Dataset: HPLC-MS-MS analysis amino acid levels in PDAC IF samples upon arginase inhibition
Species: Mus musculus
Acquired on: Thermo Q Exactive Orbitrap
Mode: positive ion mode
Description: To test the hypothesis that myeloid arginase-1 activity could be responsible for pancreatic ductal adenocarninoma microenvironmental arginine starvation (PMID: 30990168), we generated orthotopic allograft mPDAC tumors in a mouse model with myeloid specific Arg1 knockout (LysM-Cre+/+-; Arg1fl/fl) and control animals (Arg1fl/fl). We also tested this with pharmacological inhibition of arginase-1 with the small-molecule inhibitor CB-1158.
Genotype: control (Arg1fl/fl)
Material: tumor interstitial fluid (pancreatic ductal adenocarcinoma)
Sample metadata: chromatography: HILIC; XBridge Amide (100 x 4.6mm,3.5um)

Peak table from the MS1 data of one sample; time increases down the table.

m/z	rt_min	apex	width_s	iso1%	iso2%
160.9584	10.35	6.1e4	17	-	-
253.0246	10.35	5.9e4	10	-	-
247.0038	10.35	5.7e4	23	-	-
171.0214	10.35	4.8e4	7	-	-
348.9902	10.35	4.7e4	19	-	-
137.0709	10.35	3.7e4	73	-	-
250.9488	10.37	7.4e5	24	-	-
210.9562	10.37	5.5e5	24	-	-
474.0455	10.37	4.8e5	11	14	-
223.9459	10.37	4.1e5	34	-	-
305.9487	10.37	2.7e5	17	-	-
284.8885	10.37	1.9e5	16	-	-
258.9357	10.37	1.6e5	17	-	-
124.9373	10.37	1.3e5	41	-	-
366.8912	10.37	1.2e5	13	-	-
310.9308	10.37	1.0e5	40	-	-
218.9172	10.37	9.4e4	20	-	-
128.9584	10.37	8.4e4	10	-	-
308.9067	10.37	6.6e4	9	-	-
283.0184	10.37	6.0e4	25	-	-
414.8970	10.37	5.9e4	10	-	-
327.9302	10.37	5.2e4	16	-	-
323.0018	10.37	4.9e4	17	-	-
262.9813	10.39	5.2e5	47	-	-
180.9037	10.39	4.7e5	36	-	-
266.9226	10.39	2.6e5	16	-	-
146.9254	10.39	2.3e5	34	-	-
226.9301	10.39	2.2e5	19	-	-
167.0580	10.39	2.1e5	9	-	-
186.9121	10.39	1.7e5	33	-	-
168.9634	10.39	1.6e5	19	-	-
408.0162	10.39	1.5e5	14	-	-
350.0320	10.39	1.4e5	17	-	-
151.0840	10.39	1.4e5	7	-	-
272.9566	10.39	1.3e5	26	-	-
283.9666	10.39	1.1e5	28	-	-
98.9187	10.39	1.1e5	94	-	-
134.0687	10.39	1.0e5	15	-	-
310.9124	10.39	1.0e5	24	-	-
360.9576	10.39	9.4e4	25	-	-
184.0610	10.39	9.3e4	45	-	-
490.0193	10.39	7.6e4	17	-	-
348.9255	10.39	7.3e4	16	-	-
432.0349	10.39	7.1e4	16	-	-
313.9356	10.39	6.8e4	13	-	-
222.8884	10.39	6.7e4	16	-	-
243.9484	10.39	6.5e4	26	-	-
266.1513	10.39	6.1e4	7	-	-
391.0374	10.39	5.9e4	19	-	-
442.9605	10.39	5.3e4	19	-	-
255.0972	10.39	4.9e4	13	-	-
204.9221	10.39	4.6e4	27	-	-
234.9173	10.42	1.4e5	20	-	-
226.9041	10.42	9.5e4	15	-	-
250.8915	10.42	7.4e4	18	-	-
265.9306	10.42	7.3e4	19	-	-
332.8942	10.42	6.8e4	14	-	-
302.9734	10.42	6.4e4	28	-	-
296.9175	10.42	4.9e4	16	-	-
203.9619	10.44	4.3e4	37	-	-
122.9453	10.47	2.3e5	41	-	-
168.9459	10.47	2.2e5	18	-	-
415.2102	10.47	4.3e4	22	-	-
270.8942	10.47	4.0e4	12	-	-
220.9142	10.47	3.4e4	9	-	-
326.0135	10.49	3.8e5	28	-	-
268.0293	10.49	1.9e5	22	-	-
143.0297	10.49	1.3e5	55	-	-
265.1113	10.49	8.9e4	13	-	-
202.8856	10.49	7.7e4	28	-	-
80.9537	10.49	7.3e4	37	-	-
266.0107	10.49	5.9e4	25	-	-
276.1549	10.49	5.7e4	28	-	-
112.0905	10.49	5.1e4	10	-	-
278.8805	10.49	4.7e4	25	-	-
266.1595	10.49	4.5e4	19	-	-
366.0056	10.49	4.4e4	13	-	-
89.0685	10.49	4.1e4	21	-	-
238.8622	10.49	3.3e4	13	-	-
126.1025	10.51	4.6e5	12	-	-
285.9953	10.51	9.8e4	24	-	-
113.0838	10.51	7.1e4	12	-	-
242.8781	10.51	4.3e4	16	-	-
286.8678	10.51	3.2e4	12	-	-
95.0603	10.54	4.7e5	24	-	-
184.0631	10.54	1.4e5	36	-	-
305.1566	10.54	3.4e4	44	-	-
153.0632	10.56	6.6e4	24	-	-
363.9690	10.56	3.4e4	33	-	-
259.9226	10.56	3.0e4	18	-	-
136.9142	10.56	2.7e4	10	-	-
222.0047	10.59	7.0e5	68	-	-
244.0108	10.59	6.4e5	33	7	7
160.9012	10.59	5.8e5	34	-	-
201.9639	10.59	5.3e5	35	-	-
158.9219	10.59	3.7e5	60	-	-
179.9822	10.59	3.6e5	51	-	-
304.0316	10.59	2.2e5	48	-	-
264.0136	10.59	1.7e5	30	-	-
184.9196	10.59	1.5e5	22	-	-
278.9550	10.59	1.4e5	63	-	-
369.0554	10.59	1.2e5	33	-	-
162.8993	10.59	9.9e4	26	-	-
196.8775	10.59	8.9e4	77	-	-
305.0268	10.59	7.1e4	28	-	-
347.9953	10.59	6.8e4	21	-	-
239.9199	10.59	5.7e4	21	-	-
321.9223	10.59	5.7e4	25	-	-
262.1394	10.59	3.7e4	10	-	-
266.8654	10.59	3.2e4	16	-	-
218.8595	10.59	3.2e4	16	-	-
207.0522	10.59	3.2e4	25	-	-
286.9420	10.59	3.0e4	9	-	-
143.1178	10.59	3.0e4	30	-	-
220.8962	10.59	2.8e4	12	-	-
287.9924	10.59	2.8e4	12	-	-
347.0736	10.61	1.9e5	37	-	-
180.9784	10.61	1.7e5	51	16	-
206.0450	10.61	7.6e4	30	-	-
284.0031	10.61	7.6e4	21	-	-
206.0469	10.61	7.2e4	30	-	-
187.1550	10.61	6.6e4	18	-	-
144.0304	10.61	5.5e4	41	-	-
200.8938	10.61	5.3e4	22	-	-
184.1021	10.61	4.9e4	32	-	-
200.1641	10.61	4.1e4	87	-	-
222.1959	10.61	3.6e4	36	-	-
299.9406	10.61	3.6e4	38	-	-
206.0273	10.61	3.4e4	21	-	-
188.0079	10.64	2.9e4	16	-	-
94.0525	10.64	2.8e4	79	-	-
105.1103	10.66	1.2e5	60	-	-
142.0208	10.66	5.0e4	39	-	-
281.9848	10.66	4.3e4	50	-	-
184.0573	10.66	4.2e4	41	-	-
184.0912	10.66	4.1e4	36	-	-
176.1390	10.66	3.8e4	64	-	-
318.9473	10.66	2.7e4	15	-	-
118.1226	10.66	2.6e4	65	-	-
389.1205	10.69	1.1e5	38	-	-
283.0450	10.69	8.7e4	44	-	-
217.9379	10.69	7.1e4	62	-	-
364.0435	10.69	6.5e4	38	-	-
411.1026	10.69	4.9e4	21	-	-
146.1707	10.69	3.7e4	16	-	-
240.0152	10.69	2.6e4	16	-	-
160.1331	10.71	2.8e5	41	9	-
224.0270	10.71	2.0e5	45	-	-
216.2262	10.71	1.1e5	53	-	-
124.9997	10.71	8.2e4	47	-	-
217.1043	10.71	8.1e4	66	-	-
176.8751	10.71	6.3e4	64	-	-
223.2732	10.71	5.9e4	34	-	-
198.0884	10.71	5.7e4	47	-	-
385.0296	10.71	3.7e4	44	-	-
243.0990	10.71	3.3e4	64	-	-
184.0816	10.74	2.9e5	24	-	-
227.2227	10.74	2.3e5	60	-	-
325.0918	10.74	2.0e5	39	-	-
341.9871	10.74	9.2e4	50	-	-
279.9875	10.74	8.2e4	62	-	-
259.9848	10.74	8.0e4	39	-	-
484.2756	10.74	8.0e4	15	-	-
261.1306	10.74	7.0e4	36	-	-
204.1225	10.74	5.6e4	39	-	-
301.9690	10.74	5.3e4	30	-	-
184.0449	10.74	5.0e4	24	-	-
179.9944	10.74	4.8e4	58	-	-
284.0318	10.74	3.7e4	35	-	-
96.9277	10.74	3.6e4	64	-	-
258.1099	10.74	3.3e4	44	-	-
123.0844	10.74	3.3e4	80	-	-
75.0917	10.74	2.8e4	17	-	-
171.1126	10.74	2.6e4	92	-	-
162.1123	10.76	2.1e5	41	-	-
242.6416	10.76	1.6e5	15	24	-
184.0799	10.76	1.6e5	15	-	-
132.0768	10.76	6.4e4	50	-	-
473.2635	10.76	4.7e4	20	-	-
159.1620	10.76	3.3e4	65	-	-
159.0915	10.76	2.8e4	58	-	-
434.3115	10.79	5.5e4	12	-	-
181.1197	10.79	3.5e4	48	-	-
368.1419	10.79	3.5e4	33	-	-
108.0574	10.79	2.9e4	36	-	-
279.0048	10.81	3.3e4	62	-	-
304.0227	10.81	2.6e4	23	-	-
203.0469	10.81	2.6e4	27	-	-
184.0646	10.84	3.2e5	38	-	-
156.0766	10.84	1.8e5	57	-	-
185.0705	10.84	1.3e5	41	-	-
146.1590	10.84	3.9e4	64	-	-
164.1279	10.84	2.8e4	80	-	-
132.0967	10.84	2.7e4	56	-	-
140.0018	10.86	4.3e5	189	-	-
367.1385	10.86	2.9e5	38	-	-
165.0878	10.86	2.0e5	57	-	-
262.0503	10.86	1.7e5	33	-	-
242.1260	10.86	1.7e5	35	-	-
282.0410	10.86	9.4e4	49	-	-
